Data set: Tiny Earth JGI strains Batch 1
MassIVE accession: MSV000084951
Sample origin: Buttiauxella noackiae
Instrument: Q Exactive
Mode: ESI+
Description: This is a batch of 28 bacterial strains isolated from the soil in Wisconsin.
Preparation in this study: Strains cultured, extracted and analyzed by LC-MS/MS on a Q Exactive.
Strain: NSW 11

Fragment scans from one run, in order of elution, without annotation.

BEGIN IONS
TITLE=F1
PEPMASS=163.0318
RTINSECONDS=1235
98.9779 100
101.0108 30
115.0267 9
116.9887 48
119.0216 59
120.0222 8
121.0192 9
133.0375 39
134.9994 11
161.0329 7
END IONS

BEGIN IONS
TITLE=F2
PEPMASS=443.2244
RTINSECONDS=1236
383.1646 43
397.1805 17
401.1759 100
402.1792 20
403.2087 33
415.1917 58
416.1950 12
417.2247 23
419.1866 11
433.2029 28
END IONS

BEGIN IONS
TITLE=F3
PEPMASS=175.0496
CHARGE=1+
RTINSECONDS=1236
98.9777 100
101.0106 20
115.0266 7
116.9884 51
119.0214 43
120.0220 7
121.0190 8
131.9640 5
133.0372 25
134.9991 10
END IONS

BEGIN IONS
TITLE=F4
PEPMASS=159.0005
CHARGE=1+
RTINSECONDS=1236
56.9666 8
98.9775 100
101.0105 22
102.9704 3
103.0081 3
115.0264 11
116.9883 30
119.0212 22
121.0188 3
133.0370 12
END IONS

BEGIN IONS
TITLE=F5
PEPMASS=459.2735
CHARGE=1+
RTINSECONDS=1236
383.1647 50
397.1804 23
401.1758 100
402.1793 22
403.2086 33
415.1917 71
416.1950 16
417.2245 20
419.1868 12
433.2028 33
END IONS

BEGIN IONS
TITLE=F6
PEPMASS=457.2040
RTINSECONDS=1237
383.1648 48
397.1805 25
401.1760 100
402.1792 20
403.2088 27
415.1917 80
416.1950 16
417.2249 18
419.1864 11
433.2030 36
END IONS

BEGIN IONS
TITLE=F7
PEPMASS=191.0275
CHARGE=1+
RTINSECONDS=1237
56.9668 4
98.9778 100
101.0108 6
102.9707 3
116.9886 52
119.0216 12
131.9642 3
133.0374 12
134.9993 12
161.0329 4
END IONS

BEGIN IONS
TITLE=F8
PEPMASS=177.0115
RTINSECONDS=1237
98.9777 100
101.0106 15
115.0266 5
116.9884 51
119.0214 31
120.0220 4
121.0190 5
133.0372 17
134.9991 10
161.0326 4
END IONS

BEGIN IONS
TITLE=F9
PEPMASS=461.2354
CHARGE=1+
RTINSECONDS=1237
383.1648 49
397.1806 23
401.1759 100
402.1793 22
403.2090 21
415.1917 72
416.1949 16
417.2250 14
419.1869 15
433.2029 33
END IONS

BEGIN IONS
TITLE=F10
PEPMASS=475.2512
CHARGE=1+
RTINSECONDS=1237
383.1647 45
397.1806 23
401.1760 100
402.1792 19
403.2090 19
415.1918 73
416.1951 15
417.2250 14
419.1868 15
433.2029 36
END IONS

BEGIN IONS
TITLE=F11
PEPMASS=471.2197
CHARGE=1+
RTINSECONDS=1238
383.1647 45
397.1805 28
401.1760 100
402.1792 20
403.2090 14
415.1917 90
416.1951 18
417.2249 14
419.1866 14
433.2029 43
END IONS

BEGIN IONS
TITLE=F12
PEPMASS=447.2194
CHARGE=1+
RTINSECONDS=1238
365.1516 12
379.1672 10
383.1646 51
397.1805 25
401.1758 100
402.1791 20
415.1916 72
416.1950 15
419.1863 11
433.2027 30
END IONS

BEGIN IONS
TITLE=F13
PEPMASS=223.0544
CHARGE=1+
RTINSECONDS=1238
57.0720 4
70.0674 3
74.9333 5
91.0569 3
98.9781 100
116.9889 54
131.0048 4
134.9997 14
149.0157 4
149.0269 4
END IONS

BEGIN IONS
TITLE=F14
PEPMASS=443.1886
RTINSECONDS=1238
365.1517 11
383.1646 47
387.1597 14
397.1805 22
401.1758 100
402.1791 20
415.1916 61
416.1949 13
419.1865 16
433.2027 24
END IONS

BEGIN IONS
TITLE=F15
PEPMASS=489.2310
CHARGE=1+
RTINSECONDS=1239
70.0675 15
379.1677 12
383.1648 44
397.1807 25
401.1761 100
402.1793 21
415.1919 86
416.1952 17
419.1868 21
433.2030 43
END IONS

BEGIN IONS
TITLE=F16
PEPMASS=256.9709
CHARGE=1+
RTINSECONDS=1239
57.0720 27
70.0675 13
71.0879 15
74.9333 17
91.0569 22
95.0883 10
98.9781 100
116.9889 42
149.0269 12
256.9704 15
END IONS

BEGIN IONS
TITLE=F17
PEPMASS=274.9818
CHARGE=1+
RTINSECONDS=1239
57.0720 28
70.0675 15
71.0879 15
72.0831 10
74.9333 18
91.0569 21
98.9781 100
116.9889 41
256.9702 17
274.9814 31
END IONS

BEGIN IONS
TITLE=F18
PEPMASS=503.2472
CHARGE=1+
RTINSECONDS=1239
70.0675 26
383.1647 36
387.1599 19
397.1805 29
401.1759 92
402.1793 19
415.1918 100
416.1952 19
419.1867 30
433.2028 52
END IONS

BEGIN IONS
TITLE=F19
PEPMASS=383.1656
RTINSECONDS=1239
57.0720 18
70.0675 14
89.0623 11
91.0569 19
98.9781 20
341.2439 12
365.1518 23
369.1486 18
379.1676 14
383.1648 100
END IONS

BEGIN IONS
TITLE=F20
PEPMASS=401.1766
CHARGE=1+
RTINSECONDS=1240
57.0720 9
70.0675 10
98.9781 11
365.1517 13
379.1672 9
383.1646 57
384.1675 11
387.1597 22
397.1805 26
401.1758 100
END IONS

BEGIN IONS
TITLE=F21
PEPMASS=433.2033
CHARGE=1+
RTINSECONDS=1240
70.0675 14
383.1648 50
387.1599 16
397.1805 27
401.1759 100
402.1792 20
415.1917 71
416.1951 15
419.1866 16
433.2027 26
END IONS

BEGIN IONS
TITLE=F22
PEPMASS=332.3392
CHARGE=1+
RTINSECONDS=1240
57.0720 33
70.0675 31
71.0879 19
72.0832 20
91.0569 31
98.9781 100
116.9889 40
274.9815 26
313.2119 19
323.2326 24
END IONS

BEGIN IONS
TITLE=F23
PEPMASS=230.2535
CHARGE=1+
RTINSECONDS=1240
57.0720 8
70.0674 5
71.0879 5
74.9333 5
91.0569 7
98.9780 100
116.9889 48
134.9997 11
149.0268 6
230.2530 5
END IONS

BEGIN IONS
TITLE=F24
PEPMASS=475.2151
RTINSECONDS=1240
70.0675 20
383.1646 43
387.1597 13
397.1802 26
401.1758 100
402.1791 19
415.1917 79
416.1949 17
419.1865 20
433.2026 32
END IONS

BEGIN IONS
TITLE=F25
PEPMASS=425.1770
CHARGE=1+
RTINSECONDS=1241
57.0720 19
70.0675 19
89.0623 22
383.1645 43
387.1596 29
401.1757 100
402.1790 20
405.1703 17
415.1915 43
419.1865 21
END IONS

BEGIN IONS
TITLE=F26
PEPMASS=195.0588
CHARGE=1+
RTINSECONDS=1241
56.9667 4
98.9777 100
99.9811 3
102.9706 3
104.9658 4
116.9885 55
131.0044 3
132.9610 7
134.9993 12
150.9719 3
END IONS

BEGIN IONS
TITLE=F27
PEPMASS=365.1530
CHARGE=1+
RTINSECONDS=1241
57.0720 80
70.0674 58
71.0879 52
89.0623 100
91.0568 94
98.9780 67
105.0727 78
133.0891 79
332.3385 51
365.1516 62
END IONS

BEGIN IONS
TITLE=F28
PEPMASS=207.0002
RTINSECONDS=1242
98.9780 100
104.9660 10
116.9888 55
131.0046 6
131.9644 5
132.9613 17
134.9996 14
146.9773 6
149.0267 6
150.9723 9
END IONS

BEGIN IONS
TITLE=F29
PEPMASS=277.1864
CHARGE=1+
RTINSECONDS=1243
57.0720 37
70.0675 29
71.0879 19
73.0492 17
98.9781 100
116.9889 40
149.0269 17
235.1747 26
256.9704 18
274.9814 30
END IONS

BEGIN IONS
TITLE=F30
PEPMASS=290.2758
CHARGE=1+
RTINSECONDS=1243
57.0720 31
70.0675 32
71.0879 18
72.0832 17
86.0990 13
91.0569 27
98.9781 100
116.9890 44
256.9705 14
274.9814 23
END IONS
